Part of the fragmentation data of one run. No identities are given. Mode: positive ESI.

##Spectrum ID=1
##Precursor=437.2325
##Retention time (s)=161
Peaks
179.9669=9%
190.0855=6%
196.8899=7%
214.0925=7%
225.0177=6%
230.0974=6%
274.0863=7%
305.1404=11%
317.1363=7%
338.1424=6%
359.0909=6%
361.1076=7%
376.0273=7%
378.0136=6%
408.1989=7%
417.9430=6%
435.2368=6%
437.2362=100%
END

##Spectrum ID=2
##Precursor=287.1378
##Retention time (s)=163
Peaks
98.9744=11%
105.0744=15%
125.0580=9%
139.0851=10%
141.0685=8%
159.0730=11%
160.1064=8%
171.0687=9%
203.1072=8%
206.9973=9%
211.1296=11%
240.0784=10%
241.1002=10%
243.1161=9%
246.9919=8%
257.0832=10%
285.1100=28%
287.1407=100%
END

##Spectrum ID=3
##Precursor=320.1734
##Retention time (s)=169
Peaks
103.0508=9%
132.0458=15%
132.0664=10%
145.1060=9%
152.9875=10%
157.0824=14%
158.0805=9%
160.0801=27%
162.9740=20%
181.1837=9%
202.1184=9%
218.1487=9%
227.0853=9%
240.9848=12%
273.1644=9%
281.1293=11%
318.1997=14%
320.1761=100%
END

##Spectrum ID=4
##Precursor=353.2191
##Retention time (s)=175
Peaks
105.0706=19%
121.0656=16%
168.1035=11%
174.1381=11%
191.1365=11%
205.1257=13%
207.0972=11%
236.1195=10%
238.1375=11%
262.1398=10%
267.1581=11%
311.2191=10%
314.7401=11%
335.2137=17%
337.2312=17%
351.1761=12%
351.2390=47%
353.2230=100%
END

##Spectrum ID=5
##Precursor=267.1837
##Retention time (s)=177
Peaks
96.8945=7%
105.0693=20%
106.0666=7%
114.1239=7%
118.0869=7%
121.0662=9%
140.1409=7%
141.1534=8%
149.1007=7%
163.1227=14%
166.0840=7%
178.0521=7%
184.1316=9%
185.1890=7%
185.9427=7%
186.0920=7%
234.1238=7%
267.1845=100%
END

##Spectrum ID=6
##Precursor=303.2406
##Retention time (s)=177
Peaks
98.0045=10%
114.1230=9%
148.1109=9%
158.0554=12%
164.1124=14%
166.0532=9%
171.0789=10%
181.1715=10%
207.1087=9%
211.9340=9%
241.0690=9%
256.1201=10%
285.1283=10%
286.1097=15%
301.1184=10%
301.1836=24%
301.2297=30%
303.2437=100%
END

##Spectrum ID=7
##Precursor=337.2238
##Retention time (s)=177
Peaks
95.0714=7%
121.0655=20%
136.0829=6%
137.9863=6%
142.1554=6%
144.0786=9%
156.9987=7%
174.0515=6%
179.9650=6%
193.1570=6%
215.1523=7%
217.1726=14%
218.1062=6%
251.1439=6%
290.1602=6%
335.1577=8%
335.2110=35%
337.2268=100%
END

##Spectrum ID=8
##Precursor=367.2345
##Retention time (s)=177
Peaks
103.0547=10%
105.0707=11%
134.0954=22%
144.0816=8%
149.0230=8%
150.0928=16%
189.0987=12%
196.0221=8%
201.1319=7%
247.1768=12%
269.1397=7%
289.1508=12%
303.1496=11%
364.2353=12%
364.8465=9%
365.1454=9%
365.2410=28%
367.2368=100%
END

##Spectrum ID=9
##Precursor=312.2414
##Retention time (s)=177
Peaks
105.0696=14%
116.0691=8%
131.0915=9%
139.0592=8%
144.0815=15%
171.1909=9%
204.1776=8%
206.0446=9%
206.1132=8%
233.1108=10%
275.1809=10%
286.1837=10%
287.2149=8%
288.2513=12%
305.1192=8%
310.2006=16%
310.2434=8%
312.2400=100%
END

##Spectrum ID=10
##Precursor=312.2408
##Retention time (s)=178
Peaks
85.9664=8%
105.0696=8%
121.0662=9%
132.0846=11%
134.0936=9%
148.1157=10%
173.1154=17%
178.1664=11%
181.1709=8%
230.9583=9%
231.1759=9%
243.1656=8%
256.7256=10%
257.1882=10%
275.2239=10%
287.2464=9%
300.1198=10%
312.2418=100%
END

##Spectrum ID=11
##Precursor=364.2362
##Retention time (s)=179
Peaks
103.0597=10%
105.0695=40%
120.0850=9%
121.0666=15%
122.0713=13%
132.0800=8%
163.1221=9%
164.1077=13%
194.0503=8%
205.1086=8%
206.1503=8%
239.1228=8%
241.9907=9%
253.8953=10%
337.2249=23%
362.2180=35%
362.2451=11%
364.2385=100%
END

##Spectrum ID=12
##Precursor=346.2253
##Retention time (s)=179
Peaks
105.0695=26%
121.0662=12%
130.0624=11%
148.1133=10%
151.0879=9%
152.0705=9%
170.1572=15%
173.0997=9%
174.1250=9%
181.1755=9%
198.1119=9%
217.0963=9%
219.0920=11%
229.1019=10%
248.1628=13%
319.2083=10%
344.2724=15%
346.2269=100%
END

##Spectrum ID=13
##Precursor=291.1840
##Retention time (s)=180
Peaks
103.0871=10%
105.0706=55%
120.0828=10%
121.0662=9%
135.0517=10%
140.1102=9%
151.8816=12%
160.1306=26%
161.1094=18%
166.9598=10%
200.1340=11%
235.1756=13%
238.1147=9%
245.1215=9%
260.1137=9%
272.1931=15%
273.2128=23%
291.1848=100%
END

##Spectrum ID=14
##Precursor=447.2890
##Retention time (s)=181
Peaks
98.0972=9%
120.0654=9%
134.0982=11%
220.1863=10%
231.9242=10%
280.0622=9%
305.0983=11%
344.0857=9%
370.1452=11%
388.2427=9%
410.1953=9%
417.1901=9%
419.1681=9%
430.0439=13%
432.6893=11%
445.2676=9%
445.7526=9%
447.2928=100%
END

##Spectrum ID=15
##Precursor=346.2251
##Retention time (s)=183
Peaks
105.0692=22%
113.0890=4%
120.0831=4%
121.0628=7%
148.1100=6%
148.8363=4%
173.1076=16%
174.1108=7%
199.0183=5%
200.0895=5%
202.1655=6%
204.1753=4%
212.1664=4%
304.1369=4%
320.1450=5%
321.2330=9%
344.1893=6%
346.2293=100%
END

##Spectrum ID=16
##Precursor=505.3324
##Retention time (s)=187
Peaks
121.0620=11%
140.0704=11%
251.2073=10%
253.2112=11%
254.0194=11%
260.0884=10%
263.1852=10%
271.0928=11%
287.9646=10%
313.0305=11%
424.1504=10%
432.0898=10%
433.3815=11%
441.2935=12%
464.9997=12%
492.3421=10%
503.4084=12%
505.3323=100%
END

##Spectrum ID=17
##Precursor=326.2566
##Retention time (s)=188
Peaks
103.0522=6%
105.0702=18%
112.1136=4%
114.1273=4%
132.0779=5%
140.1372=4%
173.1065=6%
181.1035=4%
195.1846=4%
250.0573=4%
256.1814=17%
257.1832=5%
285.2780=5%
286.2886=4%
301.2666=13%
310.2795=4%
317.2313=4%
326.2591=100%
END

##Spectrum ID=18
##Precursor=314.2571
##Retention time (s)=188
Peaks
105.0696=30%
115.0585=7%
122.0693=7%
122.1132=8%
132.0810=27%
133.0840=11%
139.1239=20%
146.0979=7%
148.1132=18%
183.9996=7%
204.1240=7%
218.1183=8%
229.0722=7%
234.9105=7%
255.0864=8%
261.0748=7%
287.2469=33%
314.2594=100%
END

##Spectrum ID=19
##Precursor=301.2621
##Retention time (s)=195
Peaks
105.0718=9%
118.9428=7%
121.0620=7%
128.1054=8%
148.1123=7%
151.0563=9%
152.9407=7%
204.1721=7%
215.1771=8%
235.1330=7%
255.1943=7%
258.2812=7%
261.0296=8%
262.0176=12%
271.1747=10%
299.1663=14%
299.2476=34%
301.2629=100%
END

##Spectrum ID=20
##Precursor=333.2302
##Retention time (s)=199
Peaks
105.0692=9%
134.0937=4%
140.1434=4%
184.1698=6%
189.0842=12%
202.1562=8%
224.1318=5%
238.1272=5%
244.1226=4%
247.1389=6%
257.0736=4%
257.1565=6%
259.1306=4%
260.1364=4%
268.1777=4%
289.1410=4%
304.1399=4%
333.2337=100%
END

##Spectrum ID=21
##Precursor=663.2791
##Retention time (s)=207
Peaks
226.9474=4%
233.1627=4%
281.1327=4%
394.0558=4%
404.3318=5%
411.2323=5%
466.6578=5%
523.6168=5%
541.2873=4%
542.2626=4%
553.2861=4%
569.2715=8%
584.2924=5%
590.2581=4%
645.2618=5%
656.2688=4%
660.2335=6%
663.2850=100%
END

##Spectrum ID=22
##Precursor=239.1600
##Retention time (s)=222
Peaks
102.0230=7%
105.0321=7%
127.0018=6%
134.0614=7%
134.9824=10%
144.0005=11%
151.1052=7%
162.9739=23%
170.9515=13%
179.1481=8%
180.9870=8%
181.0257=7%
191.1763=9%
193.1599=8%
199.0713=7%
217.9771=6%
237.1431=7%
239.1627=100%
END

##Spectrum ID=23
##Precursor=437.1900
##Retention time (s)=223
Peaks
95.0850=6%
122.0945=6%
227.2141=6%
267.2689=8%
290.1976=6%
303.0681=7%
315.2454=7%
359.8527=6%
372.1999=18%
373.1956=6%
374.1921=9%
375.1938=7%
383.2006=6%
387.1769=7%
418.2478=6%
419.2456=6%
435.3023=10%
437.1916=100%
END

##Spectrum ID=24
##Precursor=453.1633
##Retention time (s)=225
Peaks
173.0841=6%
187.1062=8%
236.1107=6%
239.1048=6%
239.1618=47%
240.1621=9%
252.0849=6%
269.1563=6%
270.9257=7%
277.0497=6%
277.1093=6%
278.1214=8%
280.2654=6%
328.8526=6%
403.3198=7%
451.2619=6%
451.3338=6%
453.1672=100%
END

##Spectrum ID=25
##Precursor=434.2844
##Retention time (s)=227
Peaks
104.0614=57%
198.9450=51%
219.1423=47%
240.1677=51%
272.1817=47%
287.3062=50%
293.1720=51%
324.1524=49%
326.1729=47%
336.1689=48%
368.1991=49%
371.1149=57%
372.1931=51%
373.2036=100%
374.2616=49%
398.1484=51%
418.8914=48%
424.7570=59%
END

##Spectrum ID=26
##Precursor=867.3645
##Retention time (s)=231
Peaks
113.0973=10%
297.1829=10%
315.1714=7%
326.1335=7%
399.9615=9%
437.1751=11%
438.1999=19%
453.1669=100%
453.2428=8%
454.1698=40%
455.1217=11%
455.1720=17%
476.1772=8%
524.1088=9%
666.1612=8%
733.4484=9%
752.7841=7%
774.2752=8%
END

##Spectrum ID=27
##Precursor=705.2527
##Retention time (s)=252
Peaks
128.9628=9%
252.1132=7%
297.1141=7%
486.8635=7%
495.2432=7%
520.6923=8%
533.2156=7%
579.2230=7%
582.2260=7%
583.2518=7%
611.2380=7%
612.2371=7%
617.2274=8%
627.2227=19%
628.2355=7%
655.2230=14%
675.4288=7%
705.2620=100%
END

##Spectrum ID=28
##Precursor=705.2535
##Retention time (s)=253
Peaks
133.9876=5%
158.9650=5%
275.1646=5%
308.9939=5%
356.9178=5%
410.7599=5%
539.1411=5%
581.2349=5%
590.2418=8%
596.8136=5%
627.2379=6%
628.2285=5%
637.2028=6%
646.2646=9%
647.2515=6%
655.2192=10%
689.2991=5%
705.2572=100%
END

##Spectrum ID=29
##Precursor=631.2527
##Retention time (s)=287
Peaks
301.1728=8%
418.8835=9%
435.2231=10%
443.2943=8%
475.8344=10%
481.2591=8%
495.2322=9%
508.2370=10%
509.2543=20%
510.2581=10%
529.2061=9%
538.2497=15%
548.5868=10%
604.2617=8%
610.2057=9%
615.3195=8%
629.2666=10%
631.2571=100%
END

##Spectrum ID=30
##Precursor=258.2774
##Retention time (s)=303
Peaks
101.0023=4%
111.0766=4%
117.0898=4%
119.0187=3%
132.1693=5%
160.1390=5%
172.9400=4%
179.9561=4%
182.1627=4%
189.1179=5%
197.1803=6%
207.1804=4%
214.1010=3%
218.0005=4%
228.9364=4%
240.2694=4%
256.2101=4%
258.2782=100%
END

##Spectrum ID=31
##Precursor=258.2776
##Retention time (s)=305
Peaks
109.0990=7%
121.0969=6%
125.0133=6%
126.9546=6%
133.0998=5%
169.9536=7%
182.9802=6%
189.1561=5%
211.1814=5%
216.9673=5%
245.0717=6%
256.2558=11%
256.3021=6%
258.2802=100%
END

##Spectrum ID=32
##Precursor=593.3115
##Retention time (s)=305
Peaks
88.9630=5%
120.0815=34%
134.0963=28%
135.1001=9%
146.9961=5%
154.0650=5%
185.1159=6%
220.1332=11%
346.1890=7%
347.1953=5%
409.2121=100%
410.2108=33%
410.2662=6%
411.2184=7%
492.4739=5%
528.8391=5%
549.2714=5%
591.4109=5%
END

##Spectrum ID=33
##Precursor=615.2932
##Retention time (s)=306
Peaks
226.9531=5%
242.1184=5%
244.1255=6%
247.9057=5%
293.1376=5%
304.0320=5%
315.1570=5%
323.8763=5%
328.1309=5%
337.1351=5%
339.1418=7%
368.1988=6%
395.4681=5%
430.1883=5%
509.2246=5%
515.2482=8%
613.3406=7%
615.2988=100%
END

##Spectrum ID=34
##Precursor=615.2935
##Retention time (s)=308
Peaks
182.0662=5%
270.1040=5%
277.1160=5%
313.1540=5%
327.1873=5%
337.1472=5%
341.1426=5%
368.1744=14%
381.1426=10%
407.9414=5%
481.1847=14%
482.9282=5%
515.2469=11%
552.7150=5%
553.3188=6%
585.2982=6%
613.3323=10%
615.2959=100%
END

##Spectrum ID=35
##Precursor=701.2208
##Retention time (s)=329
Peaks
430.9091=19%
472.8291=9%
505.2126=9%
509.6915=9%
511.1798=10%
535.2313=13%
535.3021=9%
536.2307=13%
551.2594=9%
569.1840=12%
581.1872=9%
595.9083=8%
613.2509=9%
614.2100=10%
615.2189=11%
622.2884=9%
641.2168=14%
701.2258=100%
END

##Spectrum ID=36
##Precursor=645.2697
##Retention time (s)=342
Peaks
121.0640=8%
175.1559=9%
235.0045=10%
313.2764=9%
316.1857=10%
328.1776=8%
405.6848=9%
462.2947=8%
493.2548=8%
545.4808=9%
565.2757=12%
566.2898=15%
571.5219=8%
572.2486=14%
628.7399=9%
643.2614=13%
643.2959=12%
645.2743=100%
END

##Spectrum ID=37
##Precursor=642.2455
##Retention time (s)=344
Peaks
197.0043=29%
294.9466=27%
355.0853=29%
377.6768=30%
416.9872=26%
421.2491=29%
437.9133=31%
440.8711=31%
493.2510=34%
507.2796=44%
513.2800=29%
555.2069=31%
565.2725=57%
566.2914=100%
567.2908=35%
573.2438=38%
578.2415=38%
616.2300=26%
END

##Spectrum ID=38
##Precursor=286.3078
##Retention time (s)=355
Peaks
141.9633=2%
153.1695=4%
155.1811=3%
160.0181=3%
173.9780=2%
182.0015=2%
201.0106=3%
206.9254=2%
243.9140=3%
245.9355=3%
247.1261=3%
268.2982=3%
269.2213=3%
271.1875=4%
284.1772=3%
284.2932=11%
286.3110=100%
END

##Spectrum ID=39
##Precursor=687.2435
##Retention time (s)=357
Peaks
226.9493=12%
289.1580=12%
485.1945=16%
499.2419=11%
503.2322=13%
530.2297=12%
531.2239=12%
549.2488=18%
558.2278=12%
564.2035=11%
591.2067=11%
591.2546=12%
609.2205=25%
609.2724=13%
610.2147=20%
628.2397=21%
655.2303=12%
687.2499=100%
END

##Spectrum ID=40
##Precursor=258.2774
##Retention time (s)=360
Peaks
111.1183=7%
147.0830=7%
148.0743=7%
167.0650=5%
167.1448=7%
201.1599=6%
217.0813=6%
238.2034=6%
255.9127=6%
256.2642=9%
256.2992=51%
258.2794=100%
END

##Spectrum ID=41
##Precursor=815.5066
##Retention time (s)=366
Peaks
138.1290=7%
162.0588=4%
198.9729=4%
358.2537=4%
450.2559=4%
463.2414=4%
562.2114=4%
575.3113=5%
620.5184=4%
680.9796=4%
729.2496=4%
732.4509=4%
746.7507=4%
747.7899=4%
749.4670=4%
806.2588=4%
812.5519=7%
815.5107=100%
END

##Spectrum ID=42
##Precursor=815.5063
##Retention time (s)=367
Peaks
107.9710=5%
129.9885=5%
226.9440=9%
243.1064=5%
301.1342=4%
313.9884=5%
432.1097=4%
479.2432=5%
645.3112=5%
655.7783=4%
711.7855=4%
724.7092=5%
729.4425=5%
732.2726=5%
751.0528=5%
762.3306=4%
767.3593=5%
815.5116=100%
END

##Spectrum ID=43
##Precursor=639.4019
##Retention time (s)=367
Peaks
158.9612=6%
226.9500=5%
261.1096=6%
270.9711=6%
298.2504=7%
309.1895=7%
342.8867=6%
361.1856=7%
409.1235=6%
494.8085=6%
532.2449=7%
536.2792=6%
549.2245=7%
553.3086=6%
563.2684=6%
581.2982=5%
595.3164=5%
639.4067=100%
END

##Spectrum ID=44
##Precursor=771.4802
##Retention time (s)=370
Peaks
128.9560=2%
247.2013=3%
253.0495=3%
333.1396=3%
428.1600=2%
430.9154=3%
455.2489=2%
519.1176=2%
551.3214=2%
570.0629=2%
618.3441=3%
623.2285=2%
688.3695=3%
698.9104=3%
767.3788=3%
767.5294=3%
767.8145=2%
771.4855=100%
END

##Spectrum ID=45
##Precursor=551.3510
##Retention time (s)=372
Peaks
171.0659=6%
190.0825=5%
195.0870=5%
196.0806=5%
220.9341=5%
259.1645=5%
271.0859=5%
293.2330=5%
301.8220=5%
413.3048=5%
451.2318=6%
507.9863=5%
533.7017=7%
534.1110=5%
548.2784=5%
549.0009=7%
549.2061=5%
551.3556=100%
END

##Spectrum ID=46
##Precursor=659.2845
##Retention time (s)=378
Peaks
147.0808=7%
279.1569=7%
401.2395=7%
414.8274=7%
472.2326=7%
499.2172=11%
500.2240=7%
507.2768=8%
522.9877=7%
529.3699=7%
552.2686=10%
571.2413=11%
573.2600=9%
580.3007=10%
585.2548=8%
586.2560=9%
657.3031=10%
659.2891=100%
END

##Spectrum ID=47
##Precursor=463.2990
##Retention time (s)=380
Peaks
99.0238=5%
127.0376=7%
186.0824=5%
208.1555=5%
211.0657=7%
215.0864=5%
326.0828=5%
326.9711=5%
365.1538=5%
371.2066=6%
377.1839=5%
383.8358=7%
405.2002=5%
417.1454=5%
419.1721=5%
452.2809=7%
461.2130=5%
463.3022=100%
END

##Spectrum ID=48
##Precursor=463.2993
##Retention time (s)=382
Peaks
111.0450=4%
121.0661=5%
127.0371=4%
156.0798=5%
165.0953=6%
173.0813=4%
187.0733=4%
232.9314=4%
273.9803=4%
313.1919=4%
333.1901=4%
337.1649=10%
373.2145=4%
379.2072=6%
392.2094=4%
441.1171=4%
461.3666=4%
463.3026=100%
END

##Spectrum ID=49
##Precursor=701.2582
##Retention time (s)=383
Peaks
256.9642=8%
294.9389=9%
484.2221=10%
487.2135=8%
498.8800=8%
530.2324=17%
540.2076=10%
550.2361=10%
556.2207=11%
609.2193=25%
627.2194=16%
628.2191=8%
629.2342=14%
637.2089=25%
639.2021=11%
683.2535=11%
684.2645=17%
701.2622=100%
END

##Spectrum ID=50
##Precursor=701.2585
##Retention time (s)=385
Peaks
163.0734=7%
301.1474=8%
362.9201=10%
458.2035=10%
514.2573=8%
530.2228=14%
549.2449=11%
555.1948=8%
581.2264=11%
609.2146=27%
610.2192=9%
612.2309=9%
628.2270=10%
629.2383=11%
637.2097=10%
683.2498=10%
684.2420=12%
701.2584=100%
END

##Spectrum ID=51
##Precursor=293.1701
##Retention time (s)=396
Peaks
109.9696=5%
115.9590=7%
121.1033=7%
128.1007=5%
140.1125=5%
142.1244=8%
149.0180=5%
158.9675=6%
160.1309=12%
181.0526=10%
214.0804=6%
245.1213=6%
256.0816=6%
273.2182=5%
291.1474=5%
291.1952=11%
291.2280=7%
293.1722=100%
END

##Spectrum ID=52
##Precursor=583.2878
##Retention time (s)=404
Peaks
163.1576=6%
372.2538=7%
379.9153=5%
395.2333=7%
402.2289=6%
409.2484=5%
416.6902=7%
437.2326=11%
451.8450=8%
467.2416=6%
481.2190=6%
492.2619=7%
495.2377=9%
506.2562=6%
510.2567=6%
511.2637=5%
541.2817=11%
583.2910=100%
END

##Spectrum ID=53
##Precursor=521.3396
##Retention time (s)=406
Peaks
176.0052=8%
178.0893=9%
185.0455=7%
237.1666=8%
251.0961=8%
263.1978=8%
301.1170=8%
306.9156=8%
347.7799=8%
359.9205=9%
382.8966=8%
454.8325=13%
485.2309=8%
507.5109=10%
513.7983=8%
519.3077=10%
519.7659=8%
521.3428=100%
END

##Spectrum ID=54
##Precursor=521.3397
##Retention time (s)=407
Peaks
105.0707=8%
155.0648=9%
193.0989=9%
226.0514=10%
270.9744=9%
273.1344=9%
287.1844=8%
344.9758=8%
358.3288=9%
387.0396=8%
394.9298=8%
430.0725=11%
431.8739=11%
447.2748=8%
512.7655=8%
518.3510=9%
519.7974=8%
521.3442=100%
END

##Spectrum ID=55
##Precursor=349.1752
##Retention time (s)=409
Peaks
142.0866=8%
163.1475=8%
182.0123=7%
186.9292=9%
210.1963=6%
220.9223=8%
262.9364=7%
275.1018=8%
278.1007=10%
283.9425=6%
291.1749=6%
293.2229=6%
309.1981=8%
320.9032=8%
327.6589=6%
339.6809=8%
347.1754=7%
349.1783=100%
END

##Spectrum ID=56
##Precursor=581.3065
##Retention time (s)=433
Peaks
164.0664=6%
164.1149=7%
190.0742=5%
226.9494=6%
378.9035=5%
407.2217=5%
421.7880=5%
435.2597=6%
479.2475=6%
493.2574=10%
494.2505=12%
495.2721=9%
508.2468=9%
540.2550=5%
543.2243=5%
553.2798=21%
554.2754=7%
581.3132=100%
END

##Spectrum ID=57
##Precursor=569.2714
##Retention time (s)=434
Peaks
140.0725=7%
142.9443=10%
212.9754=9%
213.0073=8%
254.1427=11%
424.2184=11%
430.9127=12%
453.2360=8%
467.2333=9%
481.3412=8%
494.3040=8%
496.2414=12%
520.7054=8%
536.9940=8%
541.2825=15%
542.2851=8%
567.2999=13%
569.2751=100%
END

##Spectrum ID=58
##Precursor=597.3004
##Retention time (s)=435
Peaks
355.2125=7%
432.3332=8%
435.2638=9%
437.2365=18%
451.2456=7%
452.2596=9%
454.2383=7%
479.5090=8%
481.2433=12%
510.2611=11%
513.2299=7%
526.2839=7%
528.2670=8%
554.4094=7%
569.2695=15%
570.2811=14%
595.3759=19%
597.3058=100%
END

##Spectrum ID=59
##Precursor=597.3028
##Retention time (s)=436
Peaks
158.9672=4%
206.0615=4%
209.1240=4%
249.2295=4%
265.1545=5%
347.1673=4%
400.3506=4%
437.2303=5%
468.2643=4%
481.2184=4%
496.2380=4%
511.2585=6%
536.1129=4%
555.2914=9%
569.2744=9%
570.2671=8%
595.3853=23%
597.3045=100%
END

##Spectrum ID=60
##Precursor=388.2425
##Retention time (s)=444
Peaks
99.0813=5%
121.1035=8%
133.0838=6%
134.0936=6%
139.1203=6%
149.0204=6%
176.1100=10%
216.0991=6%
235.7437=8%
237.1422=5%
277.1225=6%
283.1550=8%
309.1933=6%
351.1732=5%
385.2838=10%
386.3041=14%
388.2452=100%
END

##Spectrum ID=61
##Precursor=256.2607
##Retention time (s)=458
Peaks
99.0376=4%
109.1010=5%
110.1012=6%
171.1725=4%
172.0773=4%
179.1825=5%
193.1127=4%
207.9458=6%
213.9174=4%
215.9101=4%
219.2067=4%
237.1205=5%
256.2629=100%
END

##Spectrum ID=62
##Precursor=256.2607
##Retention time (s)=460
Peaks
107.9813=4%
116.1080=6%
129.9840=5%
135.1118=4%
144.0600=3%
144.1364=5%
172.1660=4%
175.9813=6%
183.9208=4%
187.9153=4%
188.1282=4%
189.0848=4%
204.8891=4%
214.9491=5%
224.1046=5%
240.2630=4%
254.2409=4%
256.2630=100%
END

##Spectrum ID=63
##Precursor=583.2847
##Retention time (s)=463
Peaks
105.0728=13%
226.9434=11%
309.9917=10%
384.2454=10%
392.7144=11%
423.2200=14%
473.0681=12%
489.7925=11%
549.2996=10%
555.2770=16%
556.2483=11%
580.3010=15%
580.3516=12%
581.2411=11%
581.3073=15%
581.3218=12%
581.3369=17%
583.2911=100%
END

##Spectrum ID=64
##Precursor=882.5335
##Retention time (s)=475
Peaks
182.0634=15%
182.1165=10%
213.1571=13%
359.1346=12%
437.8794=9%
527.3286=15%
537.3147=13%
555.3251=31%
556.3251=13%
571.2984=8%
596.3869=13%
640.3726=30%
641.3857=16%
642.3826=7%
767.4743=100%
768.4805=70%
769.4806=23%
770.4820=7%
END

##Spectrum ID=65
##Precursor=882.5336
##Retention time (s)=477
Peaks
153.0782=11%
182.1171=14%
183.1200=8%
331.1494=10%
444.1894=10%
527.3289=21%
528.3351=16%
537.3013=9%
538.3163=12%
555.3250=25%
556.3311=12%
597.3816=8%
640.3792=18%
641.3835=13%
767.4764=100%
768.4737=48%
769.4810=22%
770.4759=12%
END

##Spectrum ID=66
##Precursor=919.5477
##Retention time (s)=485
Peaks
226.9585=40%
265.9561=22%
288.9412=28%
309.0254=30%
346.9196=25%
414.1957=26%
437.1930=25%
438.1715=21%
547.2911=26%
609.8217=22%
630.8034=22%
647.8929=30%
728.4537=31%
779.8115=24%
804.7791=31%
842.3585=22%
864.4106=28%
919.5518=100%
END

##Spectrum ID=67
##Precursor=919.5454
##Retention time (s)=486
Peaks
223.1256=72%
226.9453=83%
227.9526=50%
243.9420=46%
247.1980=49%
301.0963=48%
338.1638=53%
445.1183=48%
677.9851=55%
693.7683=43%
727.4566=100%
728.4684=74%
807.4156=67%
808.4389=63%
841.3531=45%
871.2227=55%
917.5899=66%
919.5508=84%
END

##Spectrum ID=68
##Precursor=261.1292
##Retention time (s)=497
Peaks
122.9896=7%
133.1431=6%
183.0470=7%
185.1181=8%
185.1560=7%
214.1295=6%
239.0948=7%
258.2770=5%
259.0789=9%
259.1128=11%
259.2781=10%
261.1310=100%
END

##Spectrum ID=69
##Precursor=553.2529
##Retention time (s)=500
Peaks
61.0391=5%
134.0889=5%
262.0366=5%
299.0690=6%
323.8689=5%
345.9671=5%
393.8744=5%
406.0497=5%
414.8760=5%
420.1871=7%
422.2867=5%
489.0963=5%
506.7935=7%
519.3210=6%
549.5837=6%
550.6174=8%
551.3482=20%
553.2565=100%
END

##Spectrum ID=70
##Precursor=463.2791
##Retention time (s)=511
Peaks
141.9655=100%
189.0082=71%
242.2814=76%
292.9091=72%
357.9520=71%
379.3296=81%
382.8379=88%
383.3014=65%
413.2641=84%
422.9699=98%
460.2430=60%
460.3326=78%
END

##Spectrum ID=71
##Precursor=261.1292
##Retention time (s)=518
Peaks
146.9936=7%
171.0290=9%
175.9520=8%
201.0383=11%
237.0864=8%
244.7658=12%
259.0805=9%
259.1103=8%
259.2823=11%
261.1295=100%
END

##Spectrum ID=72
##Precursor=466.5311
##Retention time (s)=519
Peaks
117.0919=5%
223.0720=4%
242.2876=4%
303.7195=5%
320.1796=4%
331.2710=5%
382.2657=4%
385.0179=4%
387.2039=5%
393.8546=4%
428.3736=4%
463.1767=5%
463.2726=12%
463.3094=10%
463.4497=5%
464.1495=4%
464.3167=5%
466.5371=100%
END

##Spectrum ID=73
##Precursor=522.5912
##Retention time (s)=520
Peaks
96.0909=10%
107.0857=9%
158.0978=9%
159.1229=8%
184.8830=7%
212.9985=10%
225.0710=9%
257.0955=8%
270.3106=10%
288.9273=9%
385.8384=9%
388.0268=8%
388.8505=7%
453.1572=10%
455.2738=7%
476.2980=7%
509.5122=10%
522.5937=100%
END

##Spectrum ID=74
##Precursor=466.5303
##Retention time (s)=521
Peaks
201.0724=6%
218.9533=6%
242.2853=10%
265.9654=8%
285.0634=10%
286.3181=5%
301.1133=7%
313.0649=7%
339.2954=6%
342.2897=6%
391.8151=7%
431.2493=7%
443.1633=6%
446.3742=6%
447.3671=6%
463.3050=7%
464.3127=6%
466.5324=100%
END

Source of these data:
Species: Cyanobacteria
MS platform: maXis
Preparation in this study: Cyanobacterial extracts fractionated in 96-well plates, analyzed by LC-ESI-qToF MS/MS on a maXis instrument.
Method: LC-ESI-qToF MS/MS, maXis
Study: Cyanobacteria
MassIVE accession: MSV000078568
